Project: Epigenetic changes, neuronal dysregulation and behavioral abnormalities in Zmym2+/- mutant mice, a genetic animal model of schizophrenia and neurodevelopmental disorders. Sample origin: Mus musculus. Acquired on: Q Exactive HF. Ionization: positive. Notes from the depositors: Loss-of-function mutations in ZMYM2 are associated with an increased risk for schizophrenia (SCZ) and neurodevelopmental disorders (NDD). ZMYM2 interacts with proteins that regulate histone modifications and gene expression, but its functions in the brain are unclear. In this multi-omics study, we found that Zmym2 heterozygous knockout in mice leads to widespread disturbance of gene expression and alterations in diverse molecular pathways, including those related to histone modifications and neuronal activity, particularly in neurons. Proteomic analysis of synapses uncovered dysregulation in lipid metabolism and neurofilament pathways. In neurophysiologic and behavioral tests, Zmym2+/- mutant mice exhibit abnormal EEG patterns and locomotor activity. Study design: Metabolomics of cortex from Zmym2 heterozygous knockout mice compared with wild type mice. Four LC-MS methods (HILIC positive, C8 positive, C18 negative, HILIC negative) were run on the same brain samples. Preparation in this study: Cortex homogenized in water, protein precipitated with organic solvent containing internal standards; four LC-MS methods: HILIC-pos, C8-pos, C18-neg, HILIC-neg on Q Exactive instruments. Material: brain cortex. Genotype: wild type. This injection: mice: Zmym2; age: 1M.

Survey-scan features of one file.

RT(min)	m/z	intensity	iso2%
6.78	760.532	6.9e5	-
6.78	84.843	3.6e5	-
6.79	81.617	2.5e6	-
6.79	84.732	1.0e6	-
6.79	748.585	1.2e6	12
6.79	84.732	3.2e5	-
6.80	124.087	2.3e6	-
6.80	747.573	6.2e5	-
6.80	735.603	3.1e5	-
6.80	735.607	5.8e5	-
6.80	81.393	5.6e5	-
6.80	81.394	4.2e5	-
6.81	400.342	1.1e6	-
6.82	81.729	2.6e6	-
6.84	81.730	2.0e6	-
6.84	183.640	1.8e6	-
6.84	183.643	1.5e6	-
6.84	120.081	9.5e5	-
6.84	183.891	8.6e5	-
6.84	183.894	6.6e5	-
6.84	81.841	4.8e5	-
6.84	730.539	2.9e5	-
6.84	81.840	7.0e5	-
6.84	184.074	1.5e6	-
6.84	128.131	1.2e6	-
6.84	704.522	3.6e5	-
6.85	78.503	5.3e5	-
6.85	78.503	3.7e5	-
6.85	72.081	2.9e5	-
6.85	120.081	2.6e6	-
6.86	101.071	2.2e6	-
6.86	100.076	1.3e6	-
6.87	167.090	1.9e6	-
6.87	127.125	6.8e5	-
6.87	692.559	4.4e5	-
6.87	121.085	2.9e5	-
6.88	746.062	2.8e5	-
6.88	116.107	1.1e6	-
6.88	127.125	8.7e5	-
6.88	129.135	4.0e5	-
